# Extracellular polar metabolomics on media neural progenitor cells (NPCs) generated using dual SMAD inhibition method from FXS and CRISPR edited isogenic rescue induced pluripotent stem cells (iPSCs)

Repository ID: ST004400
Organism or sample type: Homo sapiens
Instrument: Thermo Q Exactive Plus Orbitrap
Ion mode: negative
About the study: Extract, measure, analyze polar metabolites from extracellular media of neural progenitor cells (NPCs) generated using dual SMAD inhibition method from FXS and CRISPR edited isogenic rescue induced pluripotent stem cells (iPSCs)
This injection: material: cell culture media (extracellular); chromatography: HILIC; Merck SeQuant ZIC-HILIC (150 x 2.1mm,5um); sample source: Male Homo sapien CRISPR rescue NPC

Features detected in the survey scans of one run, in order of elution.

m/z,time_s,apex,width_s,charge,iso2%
146.054,727,1.3e5,39,-,-
98.035,727,1.1e5,9,-,-
95.012,727,1.1e5,17,-,-
153.030,727,1.0e5,10,-,-
104.024,727,9.4e4,7,-,-
115.014,727,8.5e4,6,-,-
137.046,727,7.8e4,10,-,-
100.003,727,7.6e4,36,-,-
123.030,727,7.4e4,13,-,-
79.029,727,6.9e4,10,-,-
212.937,727,5.9e4,36,-,-
72.008,727,5.8e4,16,-,-
150.055,727,5.7e4,13,-,-
76.003,728,1.4e5,7,-,-
177.041,728,1.0e5,39,-,-
155.035,728,1.0e5,27,-,-
110.043,728,9.2e4,14,-,-
167.057,728,7.1e4,65,-,-
84.019,728,5.9e4,7,-,-
150.041,728,5.7e4,23,-,-
232.937,732,5.6e4,10,-,-
114.027,734,7.0e4,51,-,-
133.051,735,5.6e5,6,-,-
170.942,735,2.7e5,13,-,-
74.992,735,2.1e5,26,-,-
172.949,735,1.4e5,33,-,-
201.040,735,8.4e4,16,-,-
215.093,735,6.8e4,20,-,-
88.969,735,5.6e4,7,-,-
232.937,735,5.4e4,6,-,-
342.113,737,7.3e4,13,-,-
166.017,738,5.7e4,13,-,-
94.976,740,1.9e5,13,-,-
192.077,740,6.0e4,17,-,-
232.936,740,5.5e4,4,-,-
172.965,742,1.3e5,12,-,-
136.935,742,7.1e4,152,-,-
173.961,742,5.9e4,14,-,-
102.026,742,5.5e4,40,-,-
153.055,742,5.5e4,23,-,-
152.034,742,5.5e4,14,-,-
232.936,743,6.0e4,6,-,-
133.051,744,6.7e5,32,-,-
94.003,744,1.9e5,6,-,-
89.013,744,1.8e5,49,-,-
146.054,744,1.6e5,30,-,-
211.073,744,1.4e5,38,-,-
212.094,744,1.4e5,102,-,-
158.071,744,1.2e5,71,-,-
169.051,744,1.2e5,61,-,-
185.046,744,1.2e5,61,-,-
142.040,744,1.1e5,45,-,-
176.082,744,1.1e5,20,-,-
155.036,744,1.0e5,13,-,-
117.045,744,9.3e4,13,-,-
188.093,744,9.2e4,7,-,-
213.078,744,9.1e4,53,-,-
190.061,744,8.9e4,13,-,-
189.041,744,8.9e4,29,-,-
118.004,744,8.8e4,10,-,-
218.068,744,8.3e4,74,-,-
115.029,744,8.2e4,13,-,-
212.057,744,7.5e4,35,-,-
168.041,744,7.3e4,6,-,-
207.088,744,7.2e4,6,-,-
122.071,744,7.1e4,52,-,-
126.030,744,7.1e4,13,-,-
93.045,744,7.1e4,12,-,-
123.030,744,7.1e4,6,-,-
182.046,744,7.0e4,13,-,-
78.973,744,6.7e4,55,-,-
219.088,744,6.6e4,10,-,-
108.032,744,6.3e4,13,-,-
218.104,744,5.8e4,10,-,-
220.083,744,5.8e4,4,-,-
148.014,744,5.7e4,10,-,-
271.095,744,5.6e4,4,-,-
141.066,745,7.0e4,56,-,-
234.928,747,7.2e4,174,-,-
395.251,747,7.0e4,17,1,-
265.057,747,6.7e4,22,-,-
145.090,747,6.2e4,9,-,-
397.041,748,1.8e5,25,-,-
104.034,748,6.3e4,45,-,-
209.009,750,1.3e5,14,-,-
145.091,750,1.2e5,14,-,-
219.066,751,9.5e4,26,-,-
164.071,751,8.7e4,121,-,-
94.950,751,7.3e4,14,-,-
94.973,751,5.9e4,7,-,-
84.019,751,5.6e4,6,-,-
379.031,753,1.5e5,22,1,19
321.060,753,1.4e5,19,-,-
172.965,753,1.4e5,29,-,-
203.088,753,8.5e4,26,-,-
109.003,753,8.1e4,17,-,-
341.046,753,6.1e4,22,-,-
313.186,754,3.3e5,23,-,-
320.063,754,2.2e5,17,-,-
172.969,754,1.8e5,27,-,-
185.090,754,1.6e5,23,-,-
126.055,755,5.1e5,29,-,-
146.094,755,1.3e5,14,-,-
130.035,755,5.6e4,16,-,-
102.026,755,5.6e4,35,-,-
152.071,755,5.4e4,14,-,-
255.040,757,9.0e4,24,-,-
137.071,757,6.5e4,36,-,-
91.039,757,6.0e4,20,-,-
135.030,758,1.9e5,68,-,-
155.035,758,1.1e5,13,-,-
199.073,758,1.1e5,68,-,-
223.073,758,8.2e4,15,-,-
219.088,758,7.7e4,7,-,-
93.045,758,6.6e4,12,-,-
149.054,758,6.0e4,20,-,-
217.073,760,8.3e4,36,-,-
215.093,760,7.8e4,13,-,-
117.045,760,7.7e4,48,-,-
141.066,760,7.2e4,53,-,-
94.950,760,7.1e4,14,-,-
97.003,760,7.0e4,20,-,-
187.073,760,6.5e4,6,-,-
153.066,760,6.3e4,30,-,-
173.961,760,6.1e4,7,-,-
148.014,760,5.5e4,13,-,-
115.014,761,8.3e4,10,-,-
166.050,761,7.7e4,126,-,-
180.066,761,6.3e4,30,-,-
132.038,761,6.1e4,32,-,-
137.054,761,5.5e4,7,-,-
154.050,763,6.3e4,45,-,-
122.975,763,6.0e4,17,-,-
94.976,764,1.7e5,7,-,-
134.972,764,6.8e4,19,-,-
94.992,765,4.9e5,20,-,-
172.950,765,1.5e5,45,-,-
165.066,765,7.9e4,105,-,-
108.032,765,7.7e4,35,-,-
118.021,765,5.8e4,16,-,-
152.034,765,5.6e4,13,-,-
172.969,767,1.6e5,13,-,-
196.062,767,1.6e5,69,-,-
76.003,767,1.2e5,13,-,-
162.030,767,9.3e4,71,-,-
79.029,767,6.8e4,25,-,-
84.019,767,6.0e4,16,-,-
201.089,767,5.4e4,6,-,-
117.927,768,5.6e4,20,-,-
220.101,770,5.5e4,22,-,-
341.192,770,1.1e5,10,1,-
172.950,771,1.6e5,14,-,-
172.950,773,1.2e5,12,-,-
235.953,773,6.1e4,9,-,-
173.094,774,7.9e4,14,-,-
118.003,774,7.3e4,40,-,-
170.081,774,6.9e4,13,-,-
219.088,774,5.9e4,7,-,-
153.055,774,5.5e4,12,-,-
115.029,776,6.5e4,12,-,-
133.051,777,5.1e5,12,-,-
215.093,777,5.9e4,12,-,-
150.041,777,5.8e4,72,-,-
118.021,777,5.4e4,11,-,-
94.991,778,5.0e5,10,-,-
139.039,778,7.6e4,126,-,-
104.024,778,7.2e4,12,-,-
149.054,778,6.2e4,16,-,-
166.017,778,6.0e4,10,-,-
195.086,780,4.0e5,35,-,-
174.101,780,2.8e5,22,-,-
522.331,780,1.1e5,14,-,-
384.192,780,7.0e4,33,-,-
111.044,780,7.0e4,91,-,-
115.050,780,6.7e4,62,-,-
343.064,780,6.7e4,48,-,-
156.077,781,5.2e5,22,-,-
104.034,781,6.4e4,35,-,-
91.039,781,5.7e4,24,-,-
347.216,782,3.0e5,17,1,-
695.440,782,1.5e5,16,1,5
543.295,782,7.8e4,19,1,15
559.275,782,6.6e4,20,1,-
133.051,783,6.0e5,6,-,-
521.328,783,4.8e5,14,-,-
145.061,783,3.2e5,85,-,-
178.060,783,1.7e5,68,-,-
180.066,783,7.4e4,27,-,-
154.050,783,5.6e4,65,-,-
132.085,784,2.8e5,22,-,-
347.070,784,1.9e5,24,-,-
173.111,784,1.3e5,17,-,-
565.293,784,1.2e5,21,-,-
118.050,784,9.9e4,160,-,-
213.084,784,8.7e4,27,-,-
485.027,786,8.6e4,21,-,-
172.949,787,1.3e5,14,-,-
146.045,787,1.3e5,82,-,-
153.066,787,6.7e4,6,-,-
94.950,787,6.5e4,22,-,-
132.029,787,6.2e4,14,-,-
186.078,789,5.3e5,71,-,-
149.046,789,4.8e5,39,-,-
173.082,789,2.7e5,71,-,-
94.003,789,2.5e5,22,-,-
154.061,789,2.3e5,65,-,-
188.057,789,2.1e5,71,-,-
205.072,789,1.8e5,7,-,-
228.089,789,1.7e5,14,-,-
98.035,789,1.6e5,7,-,-
96.055,789,1.6e5,55,-,-
94.976,789,1.5e5,6,-,-
110.043,789,1.5e5,43,-,-
165.077,789,1.5e5,22,-,-
162.078,789,1.5e5,61,-,-
191.093,789,1.5e5,61,-,-
172.051,789,1.4e5,6,-,-
204.088,789,1.3e5,23,-,-
190.061,789,1.3e5,11,-,-
203.093,789,1.3e5,69,-,-
142.040,789,1.3e5,24,-,-
230.104,789,1.2e5,5,-,-
232.084,789,1.2e5,8,-,-
162.030,789,1.2e5,32,-,-
137.046,789,1.1e5,40,-,-
218.068,789,1.1e5,20,-,-
241.084,789,1.1e5,7,-,-
126.030,789,1.1e5,6,-,-
213.078,789,1.1e5,39,-,-
178.072,789,1.1e5,53,-,-
79.029,789,1.1e5,17,-,-
84.019,789,1.1e5,16,-,-
217.073,789,1.0e5,10,-,-
255.100,789,1.0e5,37,-,-
170.046,789,9.9e4,61,-,-
155.035,789,9.8e4,16,-,-
167.057,789,9.3e4,14,-,-
220.083,789,8.8e4,4,-,-
229.062,789,8.8e4,33,-,-
192.078,789,8.6e4,13,-,-
95.060,789,7.8e4,53,-,-
189.041,789,7.7e4,30,-,-
221.067,789,7.6e4,4,-,-
219.088,789,7.5e4,9,-,-
93.045,789,7.4e4,10,-,-
212.057,789,7.1e4,19,-,-
137.071,789,7.1e4,27,-,-
172.070,789,7.0e4,6,-,-
207.088,789,6.5e4,7,-,-
227.068,789,6.4e4,6,-,-
123.038,789,5.9e4,9,-,-
164.065,789,5.5e4,9,-,-
225.089,789,1.7e5,22,-,-
94.992,790,5.7e5,13,-,-
147.055,790,1.1e5,61,-,-
173.096,790,9.1e4,19,-,-
182.046,790,7.7e4,37,-,-
96.044,790,7.7e4,162,-,-
391.180,790,7.6e4,29,1,-
215.093,790,6.1e4,23,-,-
201.088,790,5.7e4,19,-,-
136.039,793,7.6e4,152,-,-
78.973,793,6.6e4,9,-,-
133.051,794,3.5e5,6,-,-
172.965,794,1.4e5,23,-,-
172.950,794,1.3e5,19,-,-
293.063,794,7.1e4,35,-,-
235.078,796,7.1e4,39,-,-
170.081,796,5.7e4,7,-,-
94.976,797,1.6e5,10,-,-
369.052,797,6.2e4,42,-,-
94.971,797,5.7e4,7,-,-
188.093,797,5.6e4,7,-,-
272.883,797,1.1e5,70,-,-
133.051,799,6.4e5,4,-,-
110.071,799,1.2e5,52,-,-
137.046,799,1.1e5,9,-,-
97.003,799,1.1e5,9,-,-
180.077,799,1.0e5,7,-,-
123.030,799,9.4e4,7,-,-
93.045,799,8.4e4,9,-,-
100.003,799,8.4e4,30,-,-
187.073,799,8.0e4,6,-,-
199.073,799,7.5e4,12,-,-
174.041,799,7.5e4,12,-,-
232.936,799,7.0e4,6,-,-
153.066,799,6.9e4,17,-,-
144.019,799,6.8e4,6,-,-
149.054,799,6.5e4,6,-,-
152.034,799,6.3e4,7,-,-
163.050,799,6.1e4,13,-,-
180.041,799,5.4e4,6,-,-
95.009,800,6.8e4,162,-,-
163.039,800,5.4e4,7,-,-
172.949,801,1.5e5,27,-,-
135.011,803,5.5e4,26,-,-
133.051,804,3.5e5,7,-,-
104.024,804,6.7e4,7,-,-
117.927,806,6.8e4,36,-,-
172.951,807,1.5e5,19,-,-
94.984,807,6.5e4,7,-,-
134.959,807,5.9e4,10,-,-
94.950,809,6.6e4,75,-,-
114.932,810,1.7e5,12,-,-
78.973,810,6.7e4,27,-,-
74.992,812,1.8e5,111,-,-
79.956,812,5.9e4,10,-,-
94.976,813,1.4e5,7,-,-
155.035,813,1.1e5,13,-,-
168.041,813,7.5e4,9,-,-
189.041,813,6.4e4,14,-,-
227.068,813,5.7e4,9,-,-
119.060,817,1.6e5,59,-,-
135.066,817,1.5e5,32,-,-
76.003,817,1.2e5,10,-,-
79.029,817,1.1e5,12,-,-
97.003,817,1.1e5,10,-,-
94.040,817,1.1e5,13,-,-
137.046,817,1.0e5,10,-,-
117.045,817,8.7e4,35,-,-
182.056,817,8.1e4,9,-,-
167.057,817,8.1e4,10,-,-
115.014,817,8.0e4,10,-,-
126.030,817,7.6e4,9,-,-
138.055,817,7.6e4,121,-,-
141.029,817,7.5e4,12,-,-
122.043,817,7.3e4,113,-,-
220.083,817,7.2e4,9,-,-
192.077,817,7.2e4,16,-,-
164.057,817,7.2e4,7,-,-
122.071,817,6.9e4,13,-,-
174.041,817,6.8e4,9,-,-
162.041,817,6.2e4,7,-,-
207.088,817,6.0e4,10,-,-
108.032,817,5.5e4,7,-,-
187.073,817,5.4e4,7,-,-
371.869,818,1.0e5,159,-,-
172.965,820,1.3e5,16,-,-
152.071,820,5.4e4,10,-,-
92.974,822,6.4e4,62,-,-
72.008,822,6.2e4,45,-,-
122.975,823,6.3e4,16,-,-
311.902,823,2.3e5,187,-,-
133.051,827,6.8e5,6,-,-
133.059,827,1.5e5,32,-,-
97.003,827,8.5e4,12,-,-
115.014,827,8.5e4,7,-,-
180.077,827,8.3e4,39,-,-
137.046,827,8.2e4,27,-,-
219.088,827,7.8e4,16,-,-
215.093,827,7.4e4,16,-,-
187.073,827,6.4e4,14,-,-
137.054,827,6.0e4,7,-,-
153.066,827,5.8e4,17,-,-
130.035,827,5.7e4,17,-,-
95.060,827,5.4e4,23,-,-
149.071,827,5.4e4,9,-,-
258.100,828,5.9e4,9,-,-
93.008,829,5.2e5,17,-,-
94.003,829,2.6e5,10,-,-
150.030,829,2.6e5,17,-,-
158.046,829,2.1e5,16,-,-
147.030,829,1.6e5,17,-,-
185.082,829,1.6e5,61,-,-
94.982,829,1.6e5,14,-,-
200.093,829,1.5e5,19,-,-
135.019,829,1.3e5,17,-,-
169.051,829,1.3e5,16,-,-
177.041,829,1.2e5,16,-,-
123.030,829,1.2e5,7,-,-
142.040,829,1.2e5,25,-,-
230.104,829,1.2e5,6,-,-
76.003,829,1.0e5,12,-,-
104.024,829,1.0e5,7,-,-
218.068,829,9.9e4,36,-,-
118.004,829,9.5e4,16,-,-
79.029,829,9.3e4,16,-,-
149.054,829,9.2e4,17,-,-
95.012,829,8.8e4,26,-,-
84.019,829,8.3e4,7,-,-
115.050,829,8.1e4,36,-,-
189.041,829,7.9e4,10,-,-
167.057,829,7.8e4,35,-,-
182.046,829,7.5e4,16,-,-
188.093,829,7.4e4,43,-,-
126.030,829,7.3e4,14,-,-
109.003,829,7.3e4,10,-,-
215.057,829,6.9e4,9,-,-
137.071,829,6.6e4,41,-,-
136.014,829,6.5e4,26,-,-
134.959,829,6.4e4,74,-,-
135.038,829,6.1e4,7,-,-
119.043,829,5.8e4,14,-,-
172.070,829,5.6e4,10,-,-
109.941,829,5.4e4,17,-,-
74.989,829,5.4e4,36,-,-
370.869,830,3.7e5,182,-,-
106.980,830,6.9e4,48,-,-
136.935,830,5.8e4,16,-,-
134.041,830,5.8e4,9,-,-
